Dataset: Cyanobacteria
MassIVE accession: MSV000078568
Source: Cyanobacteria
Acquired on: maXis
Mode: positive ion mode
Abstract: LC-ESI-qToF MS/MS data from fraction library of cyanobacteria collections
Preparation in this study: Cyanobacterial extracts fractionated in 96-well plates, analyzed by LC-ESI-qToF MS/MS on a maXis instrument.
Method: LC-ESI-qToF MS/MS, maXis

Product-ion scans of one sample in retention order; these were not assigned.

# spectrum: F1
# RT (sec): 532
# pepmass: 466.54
ProductMz	I
466.53	100
443.19	6
242.28	5
358.64	5
135.00	5
406.76	5
430.92	5
466.83	5
179.08	5
423.30	5
287.15	4
447.28	4
216.55	4
464.25	4
385.21	4
466.60	4
464.34	4
397.16	4
403.55	4
441.33	4

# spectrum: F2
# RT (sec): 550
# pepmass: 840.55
ProductMz	I
840.54	100
226.95	21
724.43	20
838.61	16
702.87	14
201.04	12
184.07	11
362.93	10
640.40	9
566.89	9
641.40	9
432.34	9
838.82	9
418.33	8
288.92	7
735.37	7
826.48	7
171.03	7
582.35	7
184.02	7
203.05	7
635.89	7

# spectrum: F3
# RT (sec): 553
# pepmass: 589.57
ProductMz	I
306.27	100
307.28	13
337.13	13
446.75	12
200.95	10
293.87	9
555.35	9
252.87	9
589.39	9
304.26	9
587.38	8
309.20	8

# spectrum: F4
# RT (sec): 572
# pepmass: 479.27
ProductMz	I
479.27	100
439.14	13
274.96	8
456.25	8
441.13	8
439.18	8
387.71	7
155.10	7
445.29	6
476.44	6
349.74	6
472.99	6
477.30	6
226.29	5
476.11	5
403.23	5
413.27	5
477.36	5
226.95	5

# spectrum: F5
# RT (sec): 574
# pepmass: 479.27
ProductMz	I
479.27	100
477.30	13
479.34	9
240.27	6
191.00	6
474.71	6
439.13	6
226.08	6
293.70	6
240.14	6
413.80	6
344.94	5
367.24	5
438.32	5
463.80	5
421.33	5
382.46	5
462.31	5
252.20	5
412.75	5
440.93	5
441.30	5

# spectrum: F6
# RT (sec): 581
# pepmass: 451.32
ProductMz	I
451.32	100
448.61	8
156.14	6
433.29	6
380.24	6
124.08	5
136.05	5
382.83	5
393.31	5
422.36	5
168.98	5
341.08	5
436.37	5
334.85	5
449.35	5
184.07	5
449.18	5
201.05	4
226.95	4
317.14	4

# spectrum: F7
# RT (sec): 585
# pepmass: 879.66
ProductMz	I
471.10	100
473.10	56
172.11	24
472.11	21
476.11	14
226.95	11
451.31	10
286.04	7
453.33	6
471.18	6
140.22	6
475.10	6
472.71	6
214.79	6
521.34	5
158.96	5
584.89	5
830.75	5
879.75	5
268.02	5
466.90	5
439.32	5

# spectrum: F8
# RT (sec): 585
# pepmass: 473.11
ProductMz	I
471.10	100
473.10	78
172.11	19
471.33	8
286.03	7
116.05	6
173.12	5
128.14	4
268.03	4
270.02	3
200.95	3

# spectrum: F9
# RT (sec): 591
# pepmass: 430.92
ProductMz	I
226.95	100
362.92	21
294.94	15
428.37	12
158.96	10
320.86	10
429.34	9
311.29	8
429.29	8
379.73	7
329.19	7
189.82	7
260.09	7
412.75	7
431.27	6
355.07	6
365.16	6
384.85	6
218.01	6
190.90	6
227.95	6
169.10	6

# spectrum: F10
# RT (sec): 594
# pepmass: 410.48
ProductMz	I
410.47	100
372.17	9
219.06	7
129.07	7
186.22	6
211.14	6
330.08	6
371.16	5
395.33	5
410.86	5

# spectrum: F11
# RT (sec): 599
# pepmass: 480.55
ProductMz	I
480.55	100
478.53	10
308.91	6
224.29	5
370.12	5
411.22	5
373.23	4
343.25	4
463.30	4
480.67	4
480.37	4
271.01	4
391.17	4
326.91	4
334.80	4
436.32	4
439.32	4
442.36	4
477.34	4
111.08	4
211.13	4
226.94	4

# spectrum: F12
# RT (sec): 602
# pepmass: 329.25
ProductMz	I
329.24	100
286.28	20
286.31	12
261.11	7
327.15	7
155.62	7
285.04	6
45.38	6
268.27	6
281.89	6
309.25	6
262.12	6
329.18	6
313.90	6
212.99	6
274.73	5
213.06	5
304.29	5
327.18	5
158.96	5
272.87	5
309.30	5
